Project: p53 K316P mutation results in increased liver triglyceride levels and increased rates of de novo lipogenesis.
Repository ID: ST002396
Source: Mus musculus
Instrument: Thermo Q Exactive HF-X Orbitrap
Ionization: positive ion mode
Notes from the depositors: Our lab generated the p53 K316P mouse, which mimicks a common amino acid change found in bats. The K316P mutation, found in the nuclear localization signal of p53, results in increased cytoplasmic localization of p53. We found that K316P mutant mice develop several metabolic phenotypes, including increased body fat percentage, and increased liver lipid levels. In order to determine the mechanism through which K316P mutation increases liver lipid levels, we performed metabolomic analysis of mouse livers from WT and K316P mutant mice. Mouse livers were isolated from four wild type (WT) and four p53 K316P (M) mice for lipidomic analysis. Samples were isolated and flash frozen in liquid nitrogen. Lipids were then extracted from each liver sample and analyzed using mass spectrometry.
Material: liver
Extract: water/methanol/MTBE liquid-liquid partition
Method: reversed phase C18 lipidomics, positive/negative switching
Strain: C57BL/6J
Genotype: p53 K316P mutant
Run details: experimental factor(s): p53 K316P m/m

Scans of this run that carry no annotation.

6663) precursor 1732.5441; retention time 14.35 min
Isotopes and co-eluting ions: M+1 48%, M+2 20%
                 MZ  Relative intensity
=======================================
            121.101                  16
            549.488                  16
            575.504                 100
            576.507                  46
            577.518                  39
            578.523                  20
            601.519                  77
            602.522                  41
            603.534                  56
            604.538                  27

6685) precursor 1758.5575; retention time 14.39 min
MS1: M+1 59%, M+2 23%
                 MZ  Relative intensity
=======================================
            121.101                  10
            265.253                  11
            575.503                  33
            576.507                  14
            577.519                  26
            578.524                  11
            601.519                 100
            602.522                  47
            603.535                  36
            604.539                  17

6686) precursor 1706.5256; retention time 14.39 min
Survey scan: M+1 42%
                 MZ  Relative intensity
=======================================
            121.101                  11
            123.117                  10
            549.487                  22
            551.505                  13
            575.503                 100
            576.507                  45
            577.519                  59
            578.522                  29
            601.519                  49
            602.522                  25

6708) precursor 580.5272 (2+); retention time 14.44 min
                 MZ  Relative intensity
=======================================
             57.071                  56
             67.055                  25
             69.071                  35
             71.086                  41
             81.070                  38
             83.086                  39
             95.086                  57
             96.089                  28
            109.101                  26
            580.527                 100

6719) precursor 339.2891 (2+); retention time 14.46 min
                 MZ  Relative intensity
=======================================
             57.071                  11
             67.055                  13
             69.071                  26
             81.070                  19
             83.086                  25
             95.086                  22
             97.102                  17
            109.102                  11
            121.101                  13
            339.289                 100

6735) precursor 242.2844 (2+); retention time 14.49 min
                 MZ  Relative intensity
=======================================
            142.159                   3
            184.206                   1
            186.222                   2
            242.284                 100

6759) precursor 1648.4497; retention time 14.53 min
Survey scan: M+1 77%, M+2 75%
                 MZ  Relative intensity
=======================================
            149.045                  51
            167.055                  37
            221.085                  34
            225.043                  82
            239.095                  97
            285.009                  35
            299.062                 100
            300.062                  23
            355.070                  53
            359.028                  66

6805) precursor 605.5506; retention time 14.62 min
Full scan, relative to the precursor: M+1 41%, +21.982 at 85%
                 MZ  Relative intensity
=======================================
             57.071                  53
             67.055                  33
             69.071                  39
             71.086                  45
             81.070                  48
             83.086                  41
             95.086                  58
             97.101                  36
            109.102                  38
            605.549                 100

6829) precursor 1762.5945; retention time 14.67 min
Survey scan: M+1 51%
                 MZ  Relative intensity
=======================================
            121.102                  10
            123.117                   4
            135.117                   8
            149.133                   4
            247.243                   4
            265.253                  12
            577.520                  41
            578.524                  18
            603.536                 100
            604.539                  50

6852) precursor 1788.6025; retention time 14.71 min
                 MZ  Relative intensity
=======================================
            135.117                  11
            265.253                  15
            577.520                  33
            578.523                  16
            601.520                  24
            603.535                 100
            604.538                  44
            629.550                  33
            630.554                  17
            631.566                  19

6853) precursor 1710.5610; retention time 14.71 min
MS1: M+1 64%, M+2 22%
                 MZ  Relative intensity
=======================================
            121.101                   6
            135.117                   5
            239.237                   5
            265.253                   8
            551.504                  20
            552.508                  10
            577.519                 100
            578.523                  51
            603.536                  31
            604.538                  16

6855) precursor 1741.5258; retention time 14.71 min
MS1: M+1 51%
                 MZ  Relative intensity
=======================================
            577.519                   9
            578.523                   7
            599.501                  13
            600.506                   5
            603.535                   6
            625.517                   9
            881.757                 100
            882.760                  90
            907.773                   6
            908.777                   6

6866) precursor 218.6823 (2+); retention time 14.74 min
                 MZ  Relative intensity
=======================================
             60.995                  59
             60.998                 100
            105.451                  57
            130.264                  50

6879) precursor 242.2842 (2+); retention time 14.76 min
                 MZ  Relative intensity
=======================================
            142.159                   3
            184.206                   1
            186.222                   2
            242.284                 100

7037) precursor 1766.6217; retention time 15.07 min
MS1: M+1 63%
                 MZ  Relative intensity
=======================================
            577.519                  54
            578.524                  25
            579.535                  37
            580.538                  13
            603.535                  29
            604.539                  15
            605.551                 100
            606.555                  43
            631.565                  28
            632.569                  18

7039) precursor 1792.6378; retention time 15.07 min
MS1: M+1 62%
                 MZ  Relative intensity
=======================================
            575.501                  28
            577.519                  42
            578.522                  23
            603.534                  50
            604.536                  27
            605.550                 100
            606.553                  52
            631.566                  66
            632.567                  38
            633.583                  23

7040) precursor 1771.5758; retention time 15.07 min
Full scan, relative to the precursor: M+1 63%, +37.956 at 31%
                 MZ  Relative intensity
=======================================
            599.502                   7
            605.550                   6
            627.533                  10
            628.536                   5
            883.772                  62
            884.776                  58
            909.788                 100
            910.791                  96
            935.801                   6
            936.802                   6

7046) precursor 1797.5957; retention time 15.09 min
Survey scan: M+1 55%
                 MZ  Relative intensity
=======================================
            299.063                   4
            625.516                   4
            627.532                   6
            653.550                   6
            883.774                  17
            884.778                  13
            909.789                 100
            910.792                  81
            935.806                  40
            936.808                  38

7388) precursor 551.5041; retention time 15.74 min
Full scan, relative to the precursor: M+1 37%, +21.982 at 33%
                 MZ  Relative intensity
=======================================
             57.071                  90
             71.086                  73
             81.070                  37
             83.086                  33
             85.102                  53
             95.086                  58
            109.102                  37
            123.117                  20
            239.236                  21
            551.502                 100

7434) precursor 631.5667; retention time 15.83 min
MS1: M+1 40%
                 MZ  Relative intensity
=======================================
             57.071                  33
             67.055                  40
             69.070                  54
             81.070                  65
             83.086                  58
             95.086                  77
             97.102                  55
            109.102                  42
            121.101                  32
            631.564                 100

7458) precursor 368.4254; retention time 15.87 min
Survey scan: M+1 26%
                 MZ  Relative intensity
=======================================
             60.081                   1
            368.425                 100

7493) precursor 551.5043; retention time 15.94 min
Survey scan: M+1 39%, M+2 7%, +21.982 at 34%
                 MZ  Relative intensity
=======================================
             57.071                  83
             71.086                  71
             81.070                  36
             83.086                  35
             85.102                  50
             95.086                  58
             97.102                  23
            109.101                  34
            239.237                  22
            551.501                 100

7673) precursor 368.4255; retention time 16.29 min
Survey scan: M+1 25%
                 MZ  Relative intensity
=======================================
             60.081                   1
            368.425                 100

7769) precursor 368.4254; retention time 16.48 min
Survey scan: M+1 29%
                 MZ  Relative intensity
=======================================
             60.081                   1
            368.425                 100

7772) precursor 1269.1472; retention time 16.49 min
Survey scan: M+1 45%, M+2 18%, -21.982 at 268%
                 MZ  Relative intensity
=======================================
            109.102                   1
            133.963                   1
            149.132                   2
            192.038                   1
            302.209                   4
            369.353                   2
            707.107                   2
            965.509                   2
           1269.145                 100

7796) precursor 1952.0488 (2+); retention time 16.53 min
                 MZ  Relative intensity
=======================================
            281.051                  10
            285.010                  27
            295.103                  21
            299.062                 100
            300.062                  19
            355.070                  47
            356.072                  16
            359.029                  37
            360.031                   9
            429.088                   9

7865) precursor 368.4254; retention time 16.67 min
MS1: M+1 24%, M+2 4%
                 MZ  Relative intensity
=======================================
             60.081                   1
            368.425                 100

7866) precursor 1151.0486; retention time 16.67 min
                 MZ  Relative intensity
=======================================
            102.128                 100

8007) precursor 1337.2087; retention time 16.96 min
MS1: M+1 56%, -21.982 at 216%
                 MZ  Relative intensity
=======================================
             95.086                   2
            102.128                   1
            109.101                   1
            121.101                   1
            123.117                   1
            687.550                   1
            708.836                   1
            734.164                   1
            934.671                   1
           1337.208                 100

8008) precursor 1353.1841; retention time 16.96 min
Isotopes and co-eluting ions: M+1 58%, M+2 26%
                 MZ  Relative intensity
=======================================
             97.101                  10
            102.129                  13
            299.061                  13
            314.673                  10
            355.072                  12
            426.237                  10
            451.735                  11
            482.773                  10
           1013.257                  12
           1353.192                 100

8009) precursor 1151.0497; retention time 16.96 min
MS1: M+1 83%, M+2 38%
                 MZ  Relative intensity
=======================================
             81.070                   2
            102.128                 100

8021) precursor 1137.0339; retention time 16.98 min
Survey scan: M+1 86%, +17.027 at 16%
                 MZ  Relative intensity
=======================================
             81.070                   5
             83.086                   2
             88.113                 100
             95.086                   4
             97.102                   2
            109.102                   2
            302.209                   3
            599.501                   5
            839.787                   7

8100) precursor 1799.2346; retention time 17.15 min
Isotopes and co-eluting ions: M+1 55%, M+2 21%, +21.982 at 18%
                 MZ  Relative intensity
=======================================
            126.055                  33
            209.191                  30
            304.228                 100
            305.230                  16
            334.238                  42
            335.241                  10
            450.226                  29
            560.431                  14
            886.622                  13
            887.621                  16

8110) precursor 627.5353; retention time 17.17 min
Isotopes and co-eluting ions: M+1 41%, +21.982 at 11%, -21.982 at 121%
                 MZ  Relative intensity
=======================================
             57.071                  73
             67.055                  63
             71.086                  59
             81.070                  79
             85.102                  40
             91.055                  49
             95.086                  92
            109.101                  52
            341.305                 100
            627.532                  61

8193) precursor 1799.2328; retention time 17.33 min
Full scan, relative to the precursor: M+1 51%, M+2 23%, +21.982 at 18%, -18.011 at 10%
                 MZ  Relative intensity
=======================================
            126.055                  34
            209.190                  22
            215.029                  16
            276.231                   9
            304.227                 100
            305.230                  19
            334.237                  36
            450.224                  27
            886.619                  14
            887.620                  12

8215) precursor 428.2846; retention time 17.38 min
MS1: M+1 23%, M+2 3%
                 MZ  Relative intensity
=======================================
             60.997                   1
             61.000                   1
            302.209                   1
            325.329                   2
            372.221                   2
            428.284                 100

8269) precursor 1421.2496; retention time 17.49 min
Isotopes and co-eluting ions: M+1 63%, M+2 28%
                 MZ  Relative intensity
=======================================
            116.067                  71
            149.951                  76
            604.759                  82
           1211.614                 100

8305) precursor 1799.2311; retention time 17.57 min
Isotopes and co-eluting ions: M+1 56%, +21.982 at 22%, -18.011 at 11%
                 MZ  Relative intensity
=======================================
            126.055                  36
            209.190                  29
            276.232                   9
            304.227                 100
            305.231                  20
            334.238                  39
            432.214                   9
            450.225                  27
            560.431                  10
            886.618                  16

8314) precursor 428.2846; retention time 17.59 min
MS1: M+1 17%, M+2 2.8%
                 MZ  Relative intensity
=======================================
             60.998                   1
            325.330                   1
            372.223                   2
            428.284                 100

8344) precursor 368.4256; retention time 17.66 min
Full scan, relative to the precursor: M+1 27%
                 MZ  Relative intensity
=======================================
             60.081                   1
            368.425                 100

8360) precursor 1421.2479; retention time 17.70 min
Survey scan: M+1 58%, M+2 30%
                 MZ  Relative intensity
=======================================
           1224.450                 100

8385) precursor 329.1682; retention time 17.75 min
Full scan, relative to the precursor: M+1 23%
                 MZ  Relative intensity
=======================================
            156.062                   1
            216.754                   2
            268.264                   1
            302.164                   1
            313.053                   1
            329.167                 100

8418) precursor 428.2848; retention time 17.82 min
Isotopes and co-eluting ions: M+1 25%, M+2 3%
                 MZ  Relative intensity
=======================================
             60.999                   1
             61.002                   1
            372.221                   1
            428.284                 100

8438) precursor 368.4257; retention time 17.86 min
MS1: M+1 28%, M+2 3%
                 MZ  Relative intensity
=======================================
             60.081                   1
            368.425                 100

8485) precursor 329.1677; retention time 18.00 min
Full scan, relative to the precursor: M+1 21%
                 MZ  Relative intensity
=======================================
             60.998                   1
             73.939                   1
            157.999                   1
            244.264                   1
            268.263                   1
            313.050                   2
            329.167                 100

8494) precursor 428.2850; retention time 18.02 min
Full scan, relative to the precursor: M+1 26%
                 MZ  Relative intensity
=======================================
             60.973                   1
            214.826                   1
            214.852                   3
            372.221                   1
            428.284                 100

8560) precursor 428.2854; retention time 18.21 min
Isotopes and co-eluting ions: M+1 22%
                 MZ  Relative intensity
=======================================
             60.974                   1
            214.827                   1
            214.853                   3
            372.222                   2
            428.285                 100

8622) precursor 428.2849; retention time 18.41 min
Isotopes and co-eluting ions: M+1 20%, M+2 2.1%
                 MZ  Relative intensity
=======================================
             60.999                   1
            372.221                   1
            428.284                 100

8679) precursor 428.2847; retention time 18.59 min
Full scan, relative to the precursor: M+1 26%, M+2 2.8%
                 MZ  Relative intensity
=======================================
             60.999                   1
            302.208                   1
            372.223                   1
            428.284                 100

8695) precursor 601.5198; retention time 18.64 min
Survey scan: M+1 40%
                 MZ  Relative intensity
=======================================
             67.055                  61
             69.070                  41
             81.070                  88
             83.086                  41
             93.070                  29
             95.086                  83
             97.101                  32
            109.101                  52
            121.101                  34
            601.516                 100

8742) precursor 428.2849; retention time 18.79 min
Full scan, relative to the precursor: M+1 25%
                 MZ  Relative intensity
=======================================
            107.129                   1
            269.911                   1
            302.199                   1
            339.825                   1
            372.222                   1
            428.284                 100

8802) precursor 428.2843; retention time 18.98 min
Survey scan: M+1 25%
                 MZ  Relative intensity
=======================================
            215.756                   1
            302.166                   1
            343.862                   1
            372.222                   2
            428.284                 100

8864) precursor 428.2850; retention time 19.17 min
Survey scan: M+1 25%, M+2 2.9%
                 MZ  Relative intensity
=======================================
            215.749                   2
            316.001                   1
            316.160                   1
            372.222                   2
            428.285                 100

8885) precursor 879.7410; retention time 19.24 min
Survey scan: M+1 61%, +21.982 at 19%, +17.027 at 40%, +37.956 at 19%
                 MZ  Relative intensity
=======================================
            214.831                  17
            214.857                  27
            317.102                   6
            447.493                   5
            575.504                   6
            597.480                   8
            599.500                   6
            601.515                   6
            623.492                  10
            879.739                 100

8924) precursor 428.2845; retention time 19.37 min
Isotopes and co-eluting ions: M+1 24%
                 MZ  Relative intensity
=======================================
             60.808                   1
            215.742                   3
            372.222                   1
            428.284                 100

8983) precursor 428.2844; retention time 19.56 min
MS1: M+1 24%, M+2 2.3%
                 MZ  Relative intensity
=======================================
            215.735                   2
            372.223                   2
            428.284                 100

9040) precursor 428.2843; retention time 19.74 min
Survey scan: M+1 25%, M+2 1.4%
                 MZ  Relative intensity
=======================================
            215.749                   3
            325.248                   1
            372.223                   2
            428.284                 100

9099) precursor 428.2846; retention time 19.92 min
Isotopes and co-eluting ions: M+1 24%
                 MZ  Relative intensity
=======================================
             60.807                   1
            215.735                   3
            302.204                   1
            372.222                   2
            428.284                 100
